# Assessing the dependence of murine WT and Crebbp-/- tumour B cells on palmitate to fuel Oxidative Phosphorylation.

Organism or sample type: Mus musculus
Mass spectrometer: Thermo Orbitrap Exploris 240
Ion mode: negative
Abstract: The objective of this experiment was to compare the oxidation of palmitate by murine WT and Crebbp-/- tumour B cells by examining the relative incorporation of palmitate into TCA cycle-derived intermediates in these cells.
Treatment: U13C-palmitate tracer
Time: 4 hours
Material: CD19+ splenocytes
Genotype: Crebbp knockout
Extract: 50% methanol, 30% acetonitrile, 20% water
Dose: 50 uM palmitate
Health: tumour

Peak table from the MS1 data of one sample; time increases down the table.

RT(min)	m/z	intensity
6.50	200.931	4.4e4
6.50	236.096	3.7e4
6.50	222.098	3.6e4
6.51	254.939	1.6e5
6.51	232.051	4.5e4
6.51	286.880	4.4e4
6.51	641.664	4.2e4
6.53	196.075	5.9e5
6.53	142.973	2.9e5
6.53	183.082	1.7e5
6.53	193.979	1.7e5
6.53	74.025	1.1e5
6.53	144.970	1.0e5
6.53	356.983	6.0e4
6.53	462.989	5.7e4
6.53	303.980	5.7e4
6.53	409.986	5.7e4
6.53	840.003	5.7e4
6.53	697.996	4.5e4
6.53	658.666	4.2e4
6.53	785.668	4.0e4
6.54	252.942	4.4e5
6.54	195.976	2.8e5
6.54	89.970	9.9e4
6.54	162.839	9.8e4
6.54	838.672	8.2e4
6.54	836.675	7.7e4
6.54	694.001	7.6e4
6.54	785.003	6.8e4
6.54	693.336	6.0e4
6.54	783.006	5.4e4
6.54	301.983	5.2e4
6.54	803.336	4.5e4
6.54	250.976	4.2e4
6.54	354.986	3.8e4
6.56	128.035	4.3e5
6.56	140.976	2.6e5
6.56	72.943	2.4e5
6.56	197.958	1.5e5
6.56	197.973	1.2e5
6.56	695.332	9.8e4
6.56	127.015	9.6e4
6.56	118.993	7.9e4
6.56	145.051	7.7e4
6.56	125.946	7.0e4
6.56	123.048	6.4e4
6.56	498.325	5.5e4
6.56	74.940	5.4e4
6.56	802.670	5.4e4
6.56	355.984	5.1e4
6.56	515.992	5.0e4
6.56	488.492	4.9e4
6.56	464.986	4.7e4
6.56	836.009	4.6e4
6.56	784.337	4.6e4
6.56	801.339	4.4e4
6.56	460.992	4.1e4
6.56	659.331	3.9e4
6.56	328.484	3.9e4
6.56	517.989	3.9e4
6.56	692.670	3.7e4
6.56	357.981	3.6e4
6.57	70.946	2.7e5
6.57	90.019	1.7e5
6.57	131.035	1.6e5
6.57	87.973	1.4e5
6.57	133.052	1.2e5
6.57	694.667	1.0e5
6.57	838.006	9.8e4
6.57	696.664	8.1e4
6.57	695.999	8.0e4
6.57	105.019	7.1e4
6.57	108.029	5.7e4
6.57	330.481	5.7e4
6.57	123.949	5.7e4
6.57	329.483	5.2e4
6.57	697.330	4.9e4
6.57	121.033	4.7e4
6.57	96.972	4.1e4
6.57	248.979	3.9e4
6.59	117.019	4.7e5
6.59	88.004	4.5e5
6.59	112.986	3.3e5
6.59	112.999	2.5e5
6.59	162.982	1.6e5
6.59	102.020	1.5e5
6.59	116.035	1.4e5
6.59	77.016	1.2e5
6.59	213.077	1.2e5
6.59	90.011	3.7e4
6.60	230.072	1.0e5
6.60	232.069	7.1e4
6.60	72.993	7.0e4
6.60	144.870	5.8e4
6.60	194.095	5.1e4
6.62	87.009	6.0e5
6.62	336.898	3.4e5
6.62	157.051	2.4e5
6.62	164.039	1.8e5
6.62	406.902	1.6e5
6.62	390.886	1.3e5
6.62	289.070	1.1e5
6.62	335.902	1.0e5
6.62	239.004	7.2e4
6.62	173.082	6.7e4
6.62	332.923	5.0e4
6.62	268.960	4.7e4
6.62	103.040	4.2e4
6.62	355.957	3.9e4
6.64	232.925	6.4e5
6.64	304.016	5.8e5
6.64	135.030	4.8e5
6.64	457.145	4.1e5
6.64	92.035	2.7e5
6.64	115.040	2.2e5
6.64	361.974	2.1e5
6.64	363.971	1.7e5
6.64	167.021	1.5e5
6.64	364.889	1.4e5
6.64	149.046	1.3e5
6.64	289.909	1.3e5
6.64	575.059	1.2e5
6.64	132.868	9.7e4
6.64	421.930	8.8e4
6.64	273.101	8.8e4
6.64	366.886	8.3e4
6.64	365.968	7.6e4
6.64	132.954	7.6e4
6.64	308.010	7.5e4
6.64	419.933	6.6e4
6.64	181.029	6.3e4
6.64	142.051	5.5e4
6.64	519.097	5.4e4
6.64	670.229	5.2e4
6.64	392.883	5.2e4
6.64	633.018	5.1e4
6.64	338.895	5.1e4
6.64	204.051	4.8e4
6.64	422.089	4.6e4
6.64	158.082	4.0e4
6.64	146.046	3.6e4
6.64	168.067	3.6e4
6.65	417.180	5.8e5
6.65	287.912	2.9e5
6.65	515.104	2.7e5
6.65	157.037	2.4e5
6.65	215.056	1.7e5
6.65	212.928	1.7e5
6.65	130.957	1.5e5
6.65	268.901	1.4e5
6.65	173.046	1.4e5
6.65	226.108	1.1e5
6.65	668.233	1.1e5
6.65	243.087	1.1e5
6.65	573.062	9.8e4
6.65	294.993	9.8e4
6.65	229.072	9.2e4
6.65	242.103	9.1e4
6.65	233.924	9.0e4
6.65	238.128	8.7e4
6.65	328.169	8.6e4
6.65	144.030	7.7e4
6.65	290.906	7.3e4
6.65	726.192	7.0e4
6.65	386.182	6.8e4
6.65	234.921	6.7e4
6.65	193.014	5.3e4
6.65	172.062	5.2e4
6.65	270.898	5.1e4
6.65	542.007	4.9e4
6.65	329.153	4.8e4
6.65	244.023	4.6e4
6.65	183.066	4.2e4
6.65	786.147	4.1e4
6.65	214.072	4.1e4
6.65	137.024	3.7e4
6.65	170.046	3.6e4
6.67	226.012	2.2e5
6.67	99.009	1.7e5
6.67	74.025	1.5e5
6.67	310.130	1.2e5
6.67	215.092	9.3e4
6.67	216.088	6.9e4
6.67	189.077	6.7e4
6.67	422.159	6.0e4
6.67	311.114	5.7e4
6.67	134.865	5.2e4
6.67	198.077	4.1e4
6.67	372.971	4.0e4
6.67	174.828	3.8e4
6.67	82.954	3.7e4
6.67	172.832	3.6e4
6.68	111.009	1.1e5
6.68	228.009	8.3e4
6.68	293.176	7.2e4
6.68	74.962	5.0e4
6.68	523.996	4.9e4
6.68	197.082	4.6e4
6.68	126.031	3.9e4
6.68	212.093	3.6e4
